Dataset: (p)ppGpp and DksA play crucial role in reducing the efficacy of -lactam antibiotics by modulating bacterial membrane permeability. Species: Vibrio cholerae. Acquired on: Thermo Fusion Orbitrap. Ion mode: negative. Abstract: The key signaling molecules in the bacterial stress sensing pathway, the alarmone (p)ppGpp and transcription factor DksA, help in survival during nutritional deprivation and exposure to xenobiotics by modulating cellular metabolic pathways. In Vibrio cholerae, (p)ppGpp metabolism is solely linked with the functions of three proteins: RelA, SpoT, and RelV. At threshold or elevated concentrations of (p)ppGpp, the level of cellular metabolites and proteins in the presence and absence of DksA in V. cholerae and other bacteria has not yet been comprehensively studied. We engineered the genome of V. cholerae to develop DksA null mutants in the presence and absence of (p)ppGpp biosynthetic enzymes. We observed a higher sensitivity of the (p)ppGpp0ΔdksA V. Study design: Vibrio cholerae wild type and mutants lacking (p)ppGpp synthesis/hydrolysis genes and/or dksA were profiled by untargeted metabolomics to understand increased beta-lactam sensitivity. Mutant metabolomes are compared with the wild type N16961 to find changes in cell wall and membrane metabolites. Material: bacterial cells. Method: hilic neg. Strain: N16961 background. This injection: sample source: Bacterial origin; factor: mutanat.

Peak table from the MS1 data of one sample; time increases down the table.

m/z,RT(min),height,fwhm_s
244.9391,6.23,1.3e4,9
306.0498,6.23,1.2e4,12
326.9890,6.23,1.0e4,12
213.0881,6.23,7.1e3,11
234.1581,6.23,6.9e3,74
306.9394,6.23,5.1e3,12
99.9256,6.23,4.8e3,57
236.9572,6.23,4.5e3,11
245.0335,6.23,4.3e3,19
334.9524,6.26,1.7e4,11
283.0703,6.26,1.4e4,11
127.0512,6.26,1.0e4,7
481.9885,6.26,8.1e3,16
406.8878,6.26,7.6e3,11
164.0386,6.26,7.2e3,7
229.0831,6.26,6.6e3,12
408.8851,6.26,6.6e3,9
361.0669,6.26,6.0e3,18
439.0029,6.26,4.6e3,7
332.9552,6.29,3.8e4,12
402.9951,6.29,2.3e4,21
341.0256,6.29,1.6e4,11
519.0525,6.29,1.3e4,11
241.0120,6.29,1.3e4,11
454.9768,6.29,1.3e4,11
557.0083,6.29,1.1e4,7
430.9322,6.29,1.1e4,14
199.0014,6.29,9.4e3,19
320.1100,6.29,8.7e3,9
316.9813,6.29,7.4e3,12
135.9708,6.29,4.8e3,41
161.0454,6.32,4.3e4,11
104.0351,6.32,4.0e4,9
394.9554,6.32,3.3e4,11
289.0332,6.32,2.6e4,16
492.9324,6.32,2.1e4,11
468.8879,6.32,1.5e4,12
221.0667,6.32,9.8e3,12
378.9814,6.32,9.1e3,11
420.0220,6.32,8.6e3,7
452.9142,6.32,8.5e3,9
476.9587,6.32,7.4e3,11
687.0568,6.32,6.5e3,7
470.8853,6.32,6.3e3,9
590.9094,6.32,6.1e3,11
180.0877,6.35,3.2e4,9
266.0706,6.35,2.7e4,9
649.1010,6.35,2.1e4,9
439.0862,6.35,1.9e4,11
113.0355,6.35,1.4e4,11
180.9309,6.35,1.3e4,20
530.8884,6.35,1.3e4,11
174.9469,6.35,1.2e4,20
114.0195,6.35,1.0e4,53
306.0667,6.35,9.9e3,7
514.9141,6.35,9.7e3,7
400.0068,6.35,7.2e3,21
196.9447,6.35,7.1e3,21
402.0111,6.35,7.0e3,23
385.0657,6.35,6.7e3,14
173.0931,6.35,5.4e3,11
127.0148,6.35,4.7e3,48
155.0712,6.35,4.3e3,16
178.9726,6.38,3.9e4,27
131.0825,6.38,3.1e4,9
312.0257,6.38,2.8e4,7
272.1618,6.38,2.3e4,7
349.9816,6.38,2.0e4,7
292.9238,6.38,1.9e4,27
287.9814,6.38,1.1e4,7
210.0647,6.38,9.2e3,9
98.9737,6.38,8.7e3,20
316.8641,6.38,7.3e3,27
234.9006,6.38,5.5e3,12
119.0249,6.38,4.9e3,19
246.9502,6.38,4.8e3,11
202.9604,6.38,4.3e3,11
176.9359,6.41,3.5e4,12
154.9281,6.41,2.4e4,28
428.8567,6.41,2.3e4,28
352.8618,6.41,2.1e4,44
214.8919,6.41,2.0e4,12
466.8125,6.41,2.0e4,20
216.9285,6.41,1.5e4,16
504.7683,6.41,1.2e4,12
488.7944,6.41,1.1e4,12
276.9499,6.41,9.4e3,32
498.1611,6.41,9.2e3,11
332.8779,6.41,7.6e3,30
198.9179,6.41,7.6e3,14
199.1340,6.41,7.2e3,69
602.7457,6.41,6.6e3,7
312.8690,6.41,6.3e3,12
410.8200,6.41,5.6e3,34
586.7716,6.41,5.1e3,18
112.0232,6.41,5.1e3,57
289.1155,6.44,4.3e4,11
306.8352,6.44,4.0e4,25
389.1681,6.44,2.9e4,9
290.8613,6.44,2.4e4,37
